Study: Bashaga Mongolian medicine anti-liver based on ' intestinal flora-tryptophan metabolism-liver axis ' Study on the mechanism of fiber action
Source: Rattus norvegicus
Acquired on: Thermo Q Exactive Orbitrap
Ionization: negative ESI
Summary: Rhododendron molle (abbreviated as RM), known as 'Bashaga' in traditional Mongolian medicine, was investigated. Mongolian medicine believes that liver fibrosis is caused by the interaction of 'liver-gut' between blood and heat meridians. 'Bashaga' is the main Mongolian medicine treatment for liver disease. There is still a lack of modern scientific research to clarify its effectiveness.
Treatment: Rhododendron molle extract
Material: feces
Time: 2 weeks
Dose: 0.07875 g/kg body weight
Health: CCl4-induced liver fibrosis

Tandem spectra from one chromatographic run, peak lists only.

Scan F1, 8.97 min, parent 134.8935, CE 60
99.9243 100
134.8933 40
100.9244 9
97.9298 2

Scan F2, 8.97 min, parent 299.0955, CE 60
99.9244 100
116.9273 95
115.9197 14
117.9272 6
85.9831 3
252.2827 3

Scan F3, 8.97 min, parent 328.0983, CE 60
99.9243 100
124.2133 5
315.7601 4
87.3147 4
186.3207 4
51.2914 4
136.3241 4

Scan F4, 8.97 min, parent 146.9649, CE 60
61.9869 100
87.9240 2
58.9575 1

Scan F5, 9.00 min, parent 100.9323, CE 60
99.9244 100
100.9245 10
100.9322 6
100.9593 2

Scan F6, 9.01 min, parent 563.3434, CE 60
493.7763 100
378.6814 98
91.0308 90
395.3198 90
313.7207 85
106.9562 83
285.2776 81

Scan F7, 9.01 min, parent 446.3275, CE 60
124.1574 100
357.8745 80
172.9547 77
138.9578 73
297.9688 73
224.0066 72

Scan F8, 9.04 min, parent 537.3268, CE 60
95.9509 100
79.9559 96
96.9586 72
80.9636 16
61.9868 15
292.1844 14
74.8988 14
78.9574 13
76.1056 12
57.9295 11

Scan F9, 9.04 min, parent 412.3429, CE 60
130.0863 100
61.9869 76
232.1145 74
377.2696 71
343.2528 70
52.0150 55

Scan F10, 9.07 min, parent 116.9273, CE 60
99.9244 100
100.9244 13
116.9272 11

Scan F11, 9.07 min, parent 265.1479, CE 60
96.9586 100
79.9559 20
95.9508 5

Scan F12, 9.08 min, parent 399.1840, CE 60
99.9244 100
116.9273 92
115.9194 28
100.9322 8
117.9274 4
100.9249 4
68.9727 2
74.0452 2

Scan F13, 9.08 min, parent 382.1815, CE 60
99.9243 100
96.9586 9
116.9273 7
100.9242 7
79.9561 6
75.0592 5
64.8920 4
57.0207 4

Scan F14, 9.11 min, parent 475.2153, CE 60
116.9272 100
99.9244 95
115.9188 18
117.9271 5
100.9321 3
61.9869 3
136.1810 2
169.1482 2
284.8775 2
106.0027 2

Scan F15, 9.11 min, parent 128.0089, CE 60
92.3437 100
76.7935 20
104.3397 19
92.3958 18
59.2645 18
98.4445 17
70.9323 16
59.7829 16
54.1180 15
61.6203 15

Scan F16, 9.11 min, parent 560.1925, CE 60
116.9272 100
99.9244 89
115.9192 14
61.9869 5
100.9327 5
298.3238 4
117.9278 4
272.0089 3

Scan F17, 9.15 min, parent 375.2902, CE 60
375.2886 100
223.0087 68
77.9203 64
61.0050 54
89.8825 54

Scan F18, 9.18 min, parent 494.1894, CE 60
118.8986 100
99.9245 45
345.7650 27
365.0648 22
387.0536 22

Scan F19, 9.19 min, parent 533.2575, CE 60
79.9559 100
96.9583 54
95.9509 33
83.0484 12
366.3125 11
300.1187 10
459.8362 10
274.0282 10
130.9400 9
117.0256 8

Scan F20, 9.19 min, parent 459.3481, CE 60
349.6765 100
133.1327 87
98.9746 77
65.9334 76
53.9467 66

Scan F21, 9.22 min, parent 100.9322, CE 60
99.9243 100
100.9245 10
100.9321 6
100.9595 2

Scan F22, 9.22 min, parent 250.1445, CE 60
92.3427 100
87.0107 23
236.0191 22
105.1493 21
193.3315 20
180.5222 20
120.4833 20
235.6972 20
108.0237 18

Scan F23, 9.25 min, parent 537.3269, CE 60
96.9586 100
461.9822 68
508.2924 59
79.9563 54
71.9551 46

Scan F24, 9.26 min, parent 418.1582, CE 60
99.9244 100
118.8985 50
115.9189 4
61.9867 4
134.8935 3
100.9250 3
175.7864 3
58.0485 2

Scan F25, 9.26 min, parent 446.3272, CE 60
72.0073 100
147.0438 86
246.8923 71
61.9869 68
265.1551 63
91.1079 59
264.9537 59

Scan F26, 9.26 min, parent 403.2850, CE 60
92.3397 100
92.3446 78
172.8558 53
257.2021 50
280.8399 49
63.3199 44
75.2526 40

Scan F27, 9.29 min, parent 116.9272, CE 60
99.9244 100
116.9271 14
100.9245 12
101.9227 1

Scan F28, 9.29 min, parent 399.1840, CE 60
116.9272 100
99.9243 95
115.9195 20
100.9322 10
100.9245 5
117.9276 5
84.9369 2
55.8938 1
88.9643 1
108.1314 1
61.0591 1
73.9238 1

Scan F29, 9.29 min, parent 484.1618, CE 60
116.9272 100
99.9244 75
115.9194 29
61.9869 12
100.9319 5
117.9265 3

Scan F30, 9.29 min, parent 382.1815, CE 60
99.9244 100
116.9269 4
115.9192 3
314.0965 3
121.8315 3
100.9244 3
194.9323 2
252.1457 2

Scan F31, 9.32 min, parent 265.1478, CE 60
96.9586 100
79.9558 17
95.9506 3
223.9350 1
99.9238 1
220.0319 1
87.0616 1
71.9979 1

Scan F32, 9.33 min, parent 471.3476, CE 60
471.3452 100
60.9916 29
116.0157 27
194.9317 24
351.0041 24
154.0403 22

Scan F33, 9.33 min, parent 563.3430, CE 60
92.3407 100
231.3432 22
184.0174 21
106.7937 21
95.7205 21
65.1346 19
211.8308 18
56.2982 18
91.0429 17
50.8576 17
59.7088 16

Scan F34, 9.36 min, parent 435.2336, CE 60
92.3445 100
92.3396 90
252.0666 68
280.6845 64
231.4888 63
149.5902 62
130.6531 62
96.8068 60
155.2198 59
71.5871 59
166.7765 58
54.1083 50

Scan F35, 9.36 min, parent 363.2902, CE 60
92.3424 100
178.3015 52
255.8745 42
190.1976 41
141.2787 40
57.8096 40
72.6773 37
67.6573 36
99.6464 36
72.4264 35
73.3820 35

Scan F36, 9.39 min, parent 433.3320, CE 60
92.3412 100
225.4668 57
64.8779 50
251.2715 48
236.0720 46
234.3303 45
53.5639 42
57.6191 41

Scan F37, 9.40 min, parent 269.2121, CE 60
223.9967 100
198.0320 96
228.8894 92
51.0045 88

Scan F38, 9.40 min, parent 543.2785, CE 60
115.9193 100
99.9243 38
61.9869 33
100.9322 27
116.9272 6
521.2958 4
116.9194 4
236.1001 4
100.9260 4
69.9358 4

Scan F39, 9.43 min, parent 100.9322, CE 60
99.9244 100
100.9245 8
100.9321 5
100.9595 1

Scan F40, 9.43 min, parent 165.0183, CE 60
92.3417 100
61.9868 41
89.9243 26
108.6350 21
83.1582 20
70.4223 20
94.2596 19
51.7934 18
90.6355 18
76.7191 17
51.6329 17
59.3768 16

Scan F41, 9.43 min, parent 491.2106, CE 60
99.9243 100
116.9271 86
115.9192 17
79.9559 7
412.9896 5
375.7934 4
324.0691 4
100.9249 4
273.0877 4
354.1965 4
117.9277 4
103.0925 4
147.0431 4

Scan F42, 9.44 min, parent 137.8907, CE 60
99.9244 100
93.0332 25
100.9245 25
101.9226 18
137.8907 15
89.9231 4
94.9107 4

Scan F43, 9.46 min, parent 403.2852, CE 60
378.4312 100
84.0363 93
242.0018 87
55.0329 80
93.1185 78
153.8663 77
72.8873 71
52.0253 65

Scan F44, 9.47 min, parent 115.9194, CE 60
99.9245 100
115.9194 13
100.9247 5
97.9300 1

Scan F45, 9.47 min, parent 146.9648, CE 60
61.9870 100
87.9240 2

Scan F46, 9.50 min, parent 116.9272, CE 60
99.9244 100
100.9245 14
116.9271 13

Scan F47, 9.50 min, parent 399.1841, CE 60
99.9245 100
116.9272 90
170.0007 10
233.0976 10
66.9014 9
150.9108 9

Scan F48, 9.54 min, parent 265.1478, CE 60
96.9586 100
79.9559 17
61.9869 3
95.9507 3
213.9811 2
52.0253 1

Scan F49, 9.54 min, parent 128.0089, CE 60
92.3398 100
92.3454 86
99.9245 40
94.5179 40
63.9502 38
58.2642 32

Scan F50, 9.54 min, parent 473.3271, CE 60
116.0206 100
251.7575 99
149.1221 96
195.8987 95
418.2887 91
66.9492 83
50.9411 68

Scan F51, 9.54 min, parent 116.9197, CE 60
99.9243 100
100.9245 14
101.9228 1

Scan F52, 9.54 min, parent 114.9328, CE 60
99.9244 100
97.9299 9
114.9327 2

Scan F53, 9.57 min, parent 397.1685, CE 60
99.9243 100
116.9272 88
115.9194 25
100.9244 5
117.9272 5
147.9387 4
100.9323 3
287.3153 3
349.0666 3
175.0723 3

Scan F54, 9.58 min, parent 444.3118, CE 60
92.3401 100
92.3455 95
212.6898 60
156.4249 57
73.1129 55
81.6421 51
70.8662 48
128.3364 45
102.9230 44
54.5678 41
51.4889 39

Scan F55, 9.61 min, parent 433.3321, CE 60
219.2269 100
248.0419 79
116.8722 77
99.9243 74
130.8691 73
52.9188 64
65.9731 61

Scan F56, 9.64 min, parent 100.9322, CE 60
99.9243 100
100.9245 10
100.9322 6
100.9594 1

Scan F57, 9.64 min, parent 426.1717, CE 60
99.9243 100
116.9274 12
330.0984 7
218.0148 7
383.0275 7
183.0457 6

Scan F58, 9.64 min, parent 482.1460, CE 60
116.9271 100
99.9243 81
115.9192 17
380.2227 11
356.4296 9
344.3877 9
70.9321 7
68.0170 7
68.0134 7
67.0736 7

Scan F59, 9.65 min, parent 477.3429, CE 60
79.9559 100
96.9591 84
152.1252 78
61.9867 64
401.7643 64
131.0934 58

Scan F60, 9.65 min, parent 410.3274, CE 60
92.3401 100
92.3453 65
96.9584 52
65.6524 45
156.6963 45
56.9598 43
249.5197 41
129.6018 41
67.5135 41
58.9506 39
50.1295 38
70.5206 37

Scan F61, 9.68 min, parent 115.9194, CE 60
99.9244 100
115.9194 15
100.9244 5
97.9300 1

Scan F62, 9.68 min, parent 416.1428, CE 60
99.9245 100
118.8984 63
298.7985 13
304.8248 10

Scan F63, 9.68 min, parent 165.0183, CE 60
92.3444 100
89.9245 53
83.7524 43
89.7218 43
60.6593 42
80.0817 37
68.8119 36
71.2467 36

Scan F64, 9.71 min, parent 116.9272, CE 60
99.9243 100
100.9245 15
116.9271 13
101.9226 1

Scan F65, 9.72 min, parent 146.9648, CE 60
61.9869 100
87.9239 3

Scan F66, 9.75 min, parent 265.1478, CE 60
96.9587 100
79.9559 19
95.9509 5

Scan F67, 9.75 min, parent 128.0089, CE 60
92.3424 100
103.0986 23
95.8109 23
87.3118 21
54.9418 20
52.9469 16

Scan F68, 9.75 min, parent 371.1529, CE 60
99.9244 100
116.9272 100
115.9190 17
100.9247 6
160.9333 5
147.0429 5

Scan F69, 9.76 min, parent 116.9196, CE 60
99.9245 100
100.9246 14
101.9228 1

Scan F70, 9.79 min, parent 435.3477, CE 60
435.3473 100
61.9867 72
356.7055 62
351.1277 54
159.1669 53
313.3746 53
335.3165 53
185.1859 52
220.2700 52
363.3575 50
276.1001 48

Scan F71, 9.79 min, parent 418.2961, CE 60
119.0489 100
260.9225 98
61.9867 77
77.9074 72
52.0083 65

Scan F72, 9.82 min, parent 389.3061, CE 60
312.0690 100
264.8828 99
77.8981 93
76.0721 86
50.0249 81

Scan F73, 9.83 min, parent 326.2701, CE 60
116.0704 100
183.0110 98
99.9241 86
96.9219 59
145.0522 57
309.9977 56
205.8519 55
138.9722 50
71.0657 49
60.0062 44

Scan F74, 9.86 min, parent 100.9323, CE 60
99.9244 100
100.9245 10
100.9322 6
100.9596 1

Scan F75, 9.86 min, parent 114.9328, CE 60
99.9244 100
97.9299 7
114.9325 2

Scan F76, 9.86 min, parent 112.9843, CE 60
97.9299 100
99.5480 2
92.3422 2
55.4913 2
51.5437 2
53.0485 2
50.6794 1

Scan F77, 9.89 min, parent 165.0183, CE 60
61.9869 100
89.9243 80
92.3419 66
74.4579 49
59.6373 48
63.1204 46
84.5571 44
70.9500 42
77.2246 42

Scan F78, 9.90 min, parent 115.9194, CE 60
99.9244 100
115.9194 15
100.9245 5
97.9302 1

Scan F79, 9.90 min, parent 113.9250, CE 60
97.9300 100
113.9248 15

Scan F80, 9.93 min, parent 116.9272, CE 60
99.9244 100
100.9245 14
116.9271 12
101.9226 2

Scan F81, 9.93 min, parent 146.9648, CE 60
61.9869 100
87.9240 2

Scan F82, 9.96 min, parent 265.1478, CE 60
96.9587 100
79.9559 20
95.9509 4

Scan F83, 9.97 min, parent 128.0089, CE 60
99.9245 100
102.8903 96
68.9592 82

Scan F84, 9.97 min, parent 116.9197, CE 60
99.9244 100
100.9245 15
101.9228 2

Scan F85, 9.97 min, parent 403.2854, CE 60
149.0598 100
121.0645 42
136.0524 6
349.8846 5
219.1300 5
58.9714 4
78.8929 4

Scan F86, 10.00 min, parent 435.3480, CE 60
81.0332 100
435.3485 65
219.1297 61
61.9868 61
188.9751 55

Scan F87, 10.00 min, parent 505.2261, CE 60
99.9244 100
116.9272 83
115.9193 31
465.5259 8
286.9483 8
490.6606 8
456.6766 8
463.1874 8
215.1051 7
79.9556 7
477.0775 7
358.9751 6
137.8687 6
223.9714 6

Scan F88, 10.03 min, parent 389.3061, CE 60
92.3414 100
294.6130 58
358.5824 56
101.3744 50
76.1689 46
105.5601 46
58.3559 41
51.6659 39
52.9599 39
53.1478 34

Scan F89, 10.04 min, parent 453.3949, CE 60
99.9246 100
115.9195 57
116.9271 35
325.0042 18
87.0435 17
63.0231 13

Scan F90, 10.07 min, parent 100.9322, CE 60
99.9244 100
100.9245 8
100.9322 7
100.9597 1

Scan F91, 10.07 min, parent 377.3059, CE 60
81.0331 100
79.9557 69
216.9998 62
64.9557 61
276.8286 59
190.8824 59
324.6923 58
82.9635 51
82.0192 50
